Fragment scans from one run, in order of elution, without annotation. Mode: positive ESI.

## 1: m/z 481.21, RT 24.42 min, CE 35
#1 245.21=40
#2 287.10=78
#3 289.13=999
#4 437.34=47
#5 463.18=57

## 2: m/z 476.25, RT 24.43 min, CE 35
#1 175.15=844
#2 176.14=999
#3 193.12=576
#4 194.25=490
#5 214.27=37
#6 301.16=351
#7 323.16=39
#8 353.17=69
#9 412.16=65
#10 414.14=39
#11 431.12=232
#12 432.02=38
#13 433.24=251
#14 441.25=90
#15 445.08=96
#16 447.87=43
#17 455.21=46
#18 458.47=40
#19 459.27=383
#20 460.80=60
#21 467.83=79
#22 468.54=51

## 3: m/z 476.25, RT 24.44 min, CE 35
#1 147.20=28
#2 175.19=999
#3 193.10=657
#4 413.31=25
#5 431.23=23
#6 456.65=21
#7 457.28=33
#8 458.17=36

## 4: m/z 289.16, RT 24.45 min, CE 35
#1 235.11=76
#2 253.12=999
#3 271.05=445

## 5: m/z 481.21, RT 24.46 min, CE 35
#1 245.21=46
#2 287.07=75
#3 289.15=999
#4 437.35=93
#5 463.25=209

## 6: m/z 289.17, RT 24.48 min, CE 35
#1 235.09=59
#2 253.10=999
#3 270.94=442

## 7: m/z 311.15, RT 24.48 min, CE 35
#1 231.26=28
#2 249.23=999
#3 251.21=236
#4 259.20=20
#5 275.28=27
#6 293.29=529

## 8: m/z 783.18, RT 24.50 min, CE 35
#1 255.11=999
#2 260.07=65
#3 353.07=148
#4 431.24=223

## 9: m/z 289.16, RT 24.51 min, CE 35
#1 235.15=62
#2 253.08=999
#3 271.02=456

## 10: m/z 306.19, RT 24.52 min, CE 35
#1 289.03=999

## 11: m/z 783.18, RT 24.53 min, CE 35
#1 255.16=999
#2 260.10=66
#3 353.05=166
#4 431.14=211

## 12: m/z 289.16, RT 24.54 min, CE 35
#1 235.18=66
#2 253.09=999
#3 270.48=90
#4 271.11=413

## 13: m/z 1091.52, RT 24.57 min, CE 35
#1 539.29=108
#2 697.30=148
#3 766.60=129
#4 771.64=314
#5 799.59=109
#6 805.39=118
#7 895.43=256
#8 915.62=390
#9 929.30=475
#10 947.25=108
#11 957.83=134
#12 971.56=117
#13 1024.92=451
#14 1043.35=249
#15 1047.61=999
#16 1048.55=308
#17 1055.71=123
#18 1059.32=237
#19 1069.18=323
#20 1073.24=972
#21 1073.88=412
#22 1074.58=277

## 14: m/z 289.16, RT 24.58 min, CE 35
#1 235.12=63
#2 253.02=999
#3 270.37=105
#4 271.10=447
#5 272.22=23

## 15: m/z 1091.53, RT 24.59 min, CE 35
#1 493.21=84
#2 507.50=108
#3 514.96=158
#4 583.53=192
#5 685.05=89
#6 707.15=324
#7 720.39=182
#8 728.16=178
#9 798.50=73
#10 911.06=138
#11 921.45=81
#12 929.89=266
#13 1002.76=57
#14 1005.18=124
#15 1013.36=543
#16 1031.49=282
#17 1045.82=172
#18 1047.28=999
#19 1058.29=417
#20 1065.15=87
#21 1073.28=706
#22 1080.86=617

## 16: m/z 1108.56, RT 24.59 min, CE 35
#1 518.91=323
#2 528.25=277
#3 591.30=327
#4 602.21=247
#5 643.98=287
#6 723.69=214
#7 750.47=332
#8 762.68=195
#9 834.25=211
#10 867.03=195
#11 906.47=801
#12 929.33=503
#13 932.67=299
#14 955.68=192
#15 1062.44=196
#16 1063.20=219
#17 1064.31=999
#18 1067.90=380
#19 1079.93=640
#20 1081.31=469
#21 1089.47=508
#22 1090.66=689

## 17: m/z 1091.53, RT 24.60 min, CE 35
#1 539.99=315
#2 560.20=999
#3 615.18=302
#4 623.47=619
#5 686.51=861
#6 706.79=276
#7 729.21=311
#8 740.22=391
#9 813.46=242
#10 817.64=336
#11 859.29=250
#12 866.36=337
#13 884.31=333
#14 897.25=286
#15 918.25=485
#16 981.41=789
#17 1020.93=468
#18 1047.32=719
#19 1048.42=897
#20 1064.59=423
#21 1074.15=641
#22 1075.27=431

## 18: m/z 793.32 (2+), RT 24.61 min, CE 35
#1 279.15=31
#2 318.22=30
#3 393.26=21
#4 444.19=22
#5 468.29=85
#6 525.38=91
#7 534.23=890
#8 543.27=155
#9 550.33=21
#10 631.55=30
#11 703.23=46
#12 749.40=39
#13 775.24=52
#14 997.26=26
#15 1025.32=23
#16 1043.31=999
#17 1174.79=45
#18 1175.41=508
#19 1279.27=41
#20 1307.21=31
#21 1321.42=38
#22 1453.54=42

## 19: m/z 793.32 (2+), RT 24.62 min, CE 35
#1 278.98=31
#2 318.30=35
#3 444.44=39
#4 468.33=97
#5 525.19=103
#6 534.42=999
#7 535.29=41
#8 543.48=133
#9 550.35=28
#10 613.48=32
#11 640.30=29
#12 703.26=45
#13 704.09=39
#14 727.51=34
#15 1043.34=740
#16 1044.34=302
#17 1045.35=64
#18 1175.36=374
#19 1176.33=175
#20 1177.42=39
#21 1279.39=39
#22 1453.48=34

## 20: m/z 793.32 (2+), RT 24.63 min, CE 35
#1 263.37=25
#2 279.07=34
#3 318.24=45
#4 329.23=29
#5 381.20=23
#6 444.30=31
#7 468.40=89
#8 525.27=114
#9 534.34=984
#10 543.32=195
#11 550.24=45
#12 640.27=27
#13 703.27=61
#14 749.32=26
#15 997.39=27
#16 1043.33=999
#17 1044.38=200
#18 1175.30=525
#19 1176.30=174
#20 1279.31=53
#21 1321.41=43
#22 1453.57=31

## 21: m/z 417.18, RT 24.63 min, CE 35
#1 123.16=69
#2 127.09=104
#3 151.00=52
#4 168.60=39
#5 169.22=151
#6 211.15=38
#7 213.03=51
#8 229.15=66
#9 231.24=62
#10 247.16=295
#11 259.26=70
#12 277.17=193
#13 279.13=30
#14 363.21=26
#15 371.07=90
#16 372.29=34
#17 373.36=148
#18 381.27=166
#19 385.34=55
#20 398.28=49
#21 399.26=999
#22 407.68=33

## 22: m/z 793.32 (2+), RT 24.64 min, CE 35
#1 279.18=29
#2 318.36=40
#3 393.52=29
#4 444.34=37
#5 468.46=74
#6 525.18=80
#7 526.24=24
#8 534.49=999
#9 535.33=47
#10 543.48=163
#11 550.72=39
#12 640.57=62
#13 703.53=80
#14 727.62=30
#15 1043.36=522
#16 1044.34=616
#17 1045.28=52
#18 1175.37=272
#19 1176.33=333
#20 1177.29=56
#21 1280.24=41
#22 1322.48=36

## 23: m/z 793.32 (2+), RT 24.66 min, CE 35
#1 279.03=64
#2 444.13=83
#3 468.12=94
#4 525.26=120
#5 534.24=920
#6 534.95=399
#7 543.41=168
#8 550.39=106
#9 613.23=54
#10 640.38=75
#11 703.33=149
#12 727.35=56
#13 749.54=58
#14 1025.45=60
#15 1042.75=72
#16 1043.38=999
#17 1044.35=422
#18 1045.44=90
#19 1175.32=542
#20 1176.33=267
#21 1177.47=53
#22 1453.53=58

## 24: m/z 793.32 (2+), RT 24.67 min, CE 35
#1 278.97=35
#2 318.24=40
#3 444.34=50
#4 468.34=102
#5 525.25=84
#6 534.32=999
#7 543.26=114
#8 550.40=58
#9 640.17=68
#10 703.20=69
#11 727.23=28
#12 761.23=30
#13 775.31=32
#14 995.21=27
#15 1043.28=926
#16 1044.34=170
#17 1174.64=27
#18 1175.33=478
#19 1176.42=106
#20 1279.28=71
#21 1321.32=42
#22 1453.38=27

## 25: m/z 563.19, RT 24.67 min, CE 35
#1 177.04=140
#2 314.49=115
#3 315.24=999
#4 387.23=319

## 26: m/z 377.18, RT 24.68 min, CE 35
#1 135.12=91
#2 153.10=494
#3 207.14=21
#4 313.10=48
#5 333.18=35
#6 341.18=32
#7 345.09=116
#8 358.44=139
#9 359.13=999
#10 360.46=21
#11 367.56=20
#12 368.31=32

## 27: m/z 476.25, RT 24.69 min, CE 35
#1 175.11=999
#2 193.17=611
#3 269.17=31
#4 299.19=51
#5 300.21=114
#6 318.90=34
#7 357.15=36
#8 358.32=65
#9 395.21=79
#10 413.18=192
#11 430.18=46
#12 432.14=159
#13 440.44=70
#14 441.14=32
#15 444.51=43
#16 446.14=35
#17 457.44=167
#18 458.25=294
#19 459.40=69
#20 460.26=75
#21 465.19=37
#22 467.00=53

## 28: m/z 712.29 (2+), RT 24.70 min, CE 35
#1 312.13=47
#2 363.25=40
#3 387.28=113
#4 423.04=42
#5 453.38=999
#6 454.35=25
#7 462.37=192
#8 551.07=24
#9 555.35=36
#10 646.40=31
#11 689.38=35
#12 833.18=42
#13 835.38=78
#14 836.47=45
#15 863.47=27
#16 881.34=408
#17 882.42=150
#18 883.48=27
#19 977.35=33
#20 1013.40=264
#21 1014.41=139
#22 1291.33=48

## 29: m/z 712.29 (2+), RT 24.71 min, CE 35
#1 279.05=25
#2 312.23=69
#3 363.16=29
#4 387.29=149
#5 423.03=46
#6 453.28=999
#7 462.27=266
#8 646.19=32
#9 681.47=26
#10 689.43=63
#11 833.28=40
#12 835.36=109
#13 836.50=29
#14 863.44=34
#15 881.40=520
#16 882.46=134
#17 967.41=28
#18 977.37=30
#19 1013.36=355
#20 1014.44=121
#21 1291.32=70
#22 1292.43=31

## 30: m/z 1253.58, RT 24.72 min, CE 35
#1 401.55=408
#2 502.65=746
#3 743.23=697
#4 1083.75=661
#5 1217.27=999

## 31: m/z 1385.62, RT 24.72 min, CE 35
#1 431.47=756
#2 584.55=558
#3 711.36=275
#4 886.19=318
#5 1045.79=689
#6 1324.52=999
#7 1342.66=543

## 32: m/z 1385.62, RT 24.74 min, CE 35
#1 455.56=270
#2 483.22=209
#3 583.02=169
#4 588.91=376
#5 602.87=214
#6 735.14=348
#7 814.47=349
#8 848.79=168
#9 914.90=392
#10 928.78=180
#11 940.09=179
#12 958.47=292
#13 986.27=163
#14 1086.15=256
#15 1120.83=238
#16 1235.29=174
#17 1296.96=159
#18 1300.02=999
#19 1323.37=390
#20 1338.98=295
#21 1347.86=193
#22 1359.17=350

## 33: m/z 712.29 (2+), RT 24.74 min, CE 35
#1 279.08=22
#2 312.13=70
#3 363.19=48
#4 387.18=139
#5 423.06=35
#6 453.27=999
#7 462.24=231
#8 519.32=22
#9 550.27=39
#10 555.32=21
#11 646.27=32
#12 667.36=23
#13 689.17=35
#14 819.49=24
#15 833.12=41
#16 835.40=123
#17 863.36=40
#18 881.37=631
#19 967.40=30
#20 977.48=32
#21 1013.39=438
#22 1291.31=72

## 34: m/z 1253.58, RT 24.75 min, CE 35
#1 584.41=124
#2 917.43=873
#3 1112.01=465
#4 1177.26=272
#5 1207.74=999
#6 1220.48=665
#7 1234.40=77
#8 1235.03=689
#9 1235.77=582

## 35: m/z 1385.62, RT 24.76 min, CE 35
#1 742.57=133
#2 1324.20=579
#3 1339.45=531
#4 1353.85=999

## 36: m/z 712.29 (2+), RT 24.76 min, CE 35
#1 312.16=70
#2 363.22=33
#3 387.22=141
#4 422.94=42
#5 453.31=999
#6 462.34=242
#7 519.38=20
#8 550.30=33
#9 646.42=23
#10 689.42=47
#11 833.15=24
#12 835.39=67
#13 863.36=22
#14 881.45=420
#15 882.51=106
#16 977.43=30
#17 1013.41=247
#18 1014.49=74
#19 1291.30=56

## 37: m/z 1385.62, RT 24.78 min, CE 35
#1 435.31=235
#2 448.20=231
#3 455.36=273
#4 573.17=181
#5 589.08=488
#6 602.66=775
#7 603.35=218
#8 664.70=999
#9 692.30=267
#10 716.79=217
#11 735.00=835
#12 762.29=190
#13 842.84=247
#14 903.40=243
#15 974.52=205
#16 1209.52=211
#17 1252.12=333
#18 1253.12=211
#19 1263.17=329
#20 1268.41=334
#21 1348.75=353
#22 1361.51=220

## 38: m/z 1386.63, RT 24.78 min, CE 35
#1 1038.13=999
#2 1224.68=385
#3 1276.41=353
#4 1354.69=272

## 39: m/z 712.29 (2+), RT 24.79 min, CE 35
#1 312.20=66
#2 363.26=33
#3 387.23=129
#4 422.97=37
#5 453.22=999
#6 462.31=173
#7 550.36=42
#8 555.26=28
#9 646.38=30
#10 694.30=21
#11 833.11=35
#12 835.39=87
#13 863.33=28
#14 881.39=473
#15 967.32=21
#16 977.36=36
#17 1013.34=324
#18 1291.38=44

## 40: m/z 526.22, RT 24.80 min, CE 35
#1 353.23=22
#2 494.19=999

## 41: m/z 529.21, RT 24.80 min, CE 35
#1 496.22=536
#2 497.19=999

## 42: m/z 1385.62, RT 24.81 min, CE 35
#1 472.96=410
#2 518.81=999
#3 566.75=335
#4 603.26=245
#5 610.82=402
#6 622.32=584
#7 647.35=226
#8 651.01=446
#9 664.96=587
#10 680.86=359
#11 698.82=235
#12 738.91=390
#13 836.11=279
#14 912.61=235
#15 958.75=796
#16 976.43=643
#17 1119.74=391
#18 1193.33=331
#19 1253.03=544
#20 1282.89=354
#21 1337.73=464
#22 1369.17=389

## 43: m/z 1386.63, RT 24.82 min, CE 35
#1 1186.70=999
#2 1296.37=179
#3 1342.47=249

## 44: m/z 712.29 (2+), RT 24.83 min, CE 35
#1 312.24=80
#2 363.18=44
#3 387.23=148
#4 422.92=31
#5 453.19=999
#6 462.17=173
#7 550.28=46
#8 555.33=23
#9 646.20=24
#10 689.19=30
#11 694.23=21
#12 833.04=36
#13 835.51=73
#14 863.34=29
#15 881.41=430
#16 967.36=23
#17 977.46=30
#18 1013.40=304
#19 1291.54=50

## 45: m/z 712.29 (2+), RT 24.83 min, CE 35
#1 312.30=65
#2 321.33=25
#3 363.15=33
#4 387.37=156
#5 453.18=999
#6 453.78=250
#7 462.39=234
#8 528.32=24
#9 550.48=59
#10 646.42=40
#11 689.53=25
#12 833.24=30
#13 835.39=77
#14 863.28=24
#15 881.43=450
#16 882.53=133
#17 967.47=24
#18 977.41=42
#19 1013.34=237
#20 1014.50=100
#21 1291.39=51
#22 1292.44=25

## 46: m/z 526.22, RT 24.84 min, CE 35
#1 494.20=999

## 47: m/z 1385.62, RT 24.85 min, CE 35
#1 440.93=247
#2 473.21=342
#3 572.88=566
#4 602.75=269
#5 665.18=470
#6 734.75=999
#7 866.70=599
#8 911.13=418
#9 946.42=242
#10 1107.16=240
#11 1120.87=251
#12 1134.49=191
#13 1180.25=258
#14 1235.45=421
#15 1236.70=188
#16 1252.73=276
#17 1295.31=209
#18 1299.34=217
#19 1309.22=244
#20 1319.41=416
#21 1367.62=420
#22 1372.19=254

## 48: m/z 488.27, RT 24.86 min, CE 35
#1 156.10=149
#2 163.06=96
#3 176.79=463
#4 191.05=265
#5 208.08=343
#6 224.01=78
#7 248.92=159
#8 258.49=77
#9 259.16=238
#10 276.96=96
#11 283.08=108
#12 293.97=276
#13 295.06=512
#14 310.98=197
#15 313.03=79
#16 321.76=240
#17 328.13=85
#18 339.92=999
#19 356.57=106
#20 400.18=709
#21 414.91=156
#22 470.67=213

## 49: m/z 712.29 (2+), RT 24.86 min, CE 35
#1 312.26=82
#2 363.10=41
#3 387.15=158
#4 423.04=28
#5 453.24=999
#6 462.29=181
#7 550.30=39
#8 555.34=51
#9 646.28=27
#10 689.23=28
#11 694.27=32
#12 833.24=25
#13 835.32=68
#14 863.37=22
#15 881.41=436
#16 977.50=34
#17 1013.41=300
#18 1291.24=50

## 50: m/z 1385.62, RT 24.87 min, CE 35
#1 409.13=376
#2 910.21=825
#3 1138.49=274
#4 1240.03=999
#5 1247.28=128
#6 1356.19=301
#7 1368.06=155

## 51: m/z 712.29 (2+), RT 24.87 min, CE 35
#1 312.20=66
#2 363.15=27
#3 387.29=150
#4 423.07=39
#5 453.26=999
#6 462.22=152
#7 462.86=39
#8 550.38=52
#9 555.30=90
#10 689.37=26
#11 694.23=27
#12 833.31=21
#13 835.46=70
#14 836.49=20
#15 881.39=344
#16 882.51=98
#17 977.35=30
#18 1013.35=197
#19 1014.45=89
#20 1291.44=47

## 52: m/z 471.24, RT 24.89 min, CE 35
#1 205.09=88
#2 223.26=151
#3 283.28=67
#4 295.27=71
#5 349.33=72
#6 350.69=85
#7 351.32=87
#8 385.28=175
#9 397.50=131
#10 405.71=321
#11 406.41=999
#12 424.14=79
#13 425.68=105
#14 427.25=448
#15 433.27=144
#16 433.96=99
#17 435.11=121
#18 439.24=452
#19 453.22=672
#20 454.13=193
#21 455.20=309
#22 462.42=206

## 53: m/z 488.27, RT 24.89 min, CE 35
#1 155.98=211
#2 176.95=655
#3 177.99=242
#4 191.06=343
#5 208.06=379
#6 209.11=255
#7 249.07=231
#8 259.00=271
#9 260.00=289
#10 293.98=294
#11 294.99=486
#12 296.04=339
#13 312.04=201
#14 321.50=218
#15 322.47=285
#16 339.94=822
#17 341.07=999
#18 400.04=476
#19 401.25=872
#20 415.86=224
#21 445.35=415
#22 471.90=281

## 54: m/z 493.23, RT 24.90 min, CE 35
#1 213.12=131
#2 228.05=27
#3 229.13=87
#4 231.18=41
#5 260.19=46
#6 333.21=202
#7 361.40=262
#8 362.08=523
#9 405.28=248
#10 435.25=999

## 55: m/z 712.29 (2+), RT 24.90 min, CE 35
#1 312.20=67
#2 363.15=27
#3 387.27=147
#4 422.98=22
#5 453.20=999
#6 462.33=168
#7 519.31=28
#8 550.21=51
#9 555.23=271
#10 646.28=36
#11 680.21=50
#12 681.13=21
#13 693.54=26
#14 694.36=79
#15 833.44=24
#16 835.35=77
#17 863.36=29
#18 881.46=449
#19 967.44=29
#20 977.34=35
#21 1013.32=327
#22 1291.27=61

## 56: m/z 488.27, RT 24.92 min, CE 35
#1 156.06=161
#2 176.79=602
#3 191.08=321
#4 207.95=311
#5 241.08=124
#6 258.99=290
#7 283.02=163
#8 294.01=262
#9 294.97=544
#10 308.72=127
#11 310.96=236
#12 312.87=149
#13 321.73=253
#14 328.15=96
#15 339.42=333
#16 340.09=999
#17 357.06=118
#18 400.12=852
#19 414.86=340
#20 425.21=132
#21 470.31=111
#22 470.99=246

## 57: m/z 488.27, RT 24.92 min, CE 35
#1 156.04=163
#2 176.89=428
#3 191.12=260
#4 208.02=243
#5 249.03=111
#6 252.66=115
#7 259.00=238
#8 293.92=159
#9 295.07=511
#10 311.08=211
#11 313.09=147
#12 321.68=215
#13 322.61=129
#14 338.72=125
#15 339.96=999
#16 341.00=250
#17 356.82=123
#18 400.13=605
#19 401.16=219
#20 414.78=158
#21 445.43=165
#22 470.58=290

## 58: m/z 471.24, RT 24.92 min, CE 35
#1 176.96=90
#2 205.29=64
#3 223.18=154
#4 259.10=68
#5 291.25=66
#6 295.02=81
#7 385.27=58
#8 397.20=81
#9 406.09=999
#10 406.90=306
#11 409.34=61
#12 425.15=120
#13 426.10=83
#14 427.39=537
#15 433.22=133
#16 435.39=87
#17 439.39=357
#18 452.35=59
#19 453.25=574
#20 454.56=171
#21 455.26=327
#22 462.24=241

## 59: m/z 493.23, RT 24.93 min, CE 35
#1 171.16=21
#2 213.20=147
#3 228.11=25
#4 229.13=77
#5 231.20=34
#6 259.24=22
#7 260.11=47
#8 333.19=221
#9 361.36=257
#10 362.09=566
#11 405.22=265
#12 435.27=999

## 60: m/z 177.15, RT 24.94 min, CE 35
#1 81.22=65
#2 94.97=91
#3 107.04=110
#4 109.06=60
#5 113.09=55
#6 117.19=61
#7 118.89=55
#8 120.10=53
#9 121.13=314
#10 124.04=33
#11 131.00=413
#12 132.12=45
#13 133.13=84
#14 134.06=54
#15 135.12=407
#16 136.11=58
#17 142.09=38
#18 144.99=876
#19 149.03=502
#20 159.13=999
#21 160.08=377
#22 167.98=74

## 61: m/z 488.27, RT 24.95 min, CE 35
#1 156.14=181
#2 176.78=589
#3 191.12=356
#4 208.17=320
#5 241.07=125
#6 248.98=122
#7 259.00=323
#8 282.99=154
#9 293.98=342
#10 295.01=528
#11 311.00=286
#12 313.00=122
#13 321.62=355
#14 328.24=137
#15 339.19=179
#16 340.04=999
#17 356.43=163
#18 400.11=808
#19 415.00=200
#20 425.05=211
#21 470.63=323
#22 471.24=150

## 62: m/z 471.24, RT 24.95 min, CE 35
#1 223.27=186
#2 295.00=173
#3 317.44=118
#4 330.33=147
#5 334.96=135
#6 336.09=248
#7 383.17=161
#8 385.22=113
#9 397.06=169
#10 406.15=964
#11 406.94=260
#12 425.11=261
#13 426.46=147
#14 427.25=894
#15 433.96=148
#16 435.26=110
#17 439.12=575
#18 453.28=999
#19 454.58=130
#20 455.27=391
#21 456.46=113
#22 462.25=493

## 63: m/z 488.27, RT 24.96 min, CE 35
#1 156.08=232
#2 176.78=825
#3 177.94=239
#4 191.13=374
#5 207.99=294
#6 240.94=197
#7 258.96=329
#8 282.94=212
#9 293.96=413
#10 294.94=768
#11 296.04=245
#12 310.96=358
#13 321.68=407
#14 339.99=999
#15 341.07=647
#16 400.18=619
#17 401.14=643
#18 414.75=250
#19 415.76=204
#20 445.45=665
#21 470.61=426
#22 471.50=401

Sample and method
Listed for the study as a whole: Medicago truncatula, blank sample
Acquired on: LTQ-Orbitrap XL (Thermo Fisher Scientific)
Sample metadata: tissue: shoot; organism: Medicago truncatula; treatment: 15N-labeled
Title: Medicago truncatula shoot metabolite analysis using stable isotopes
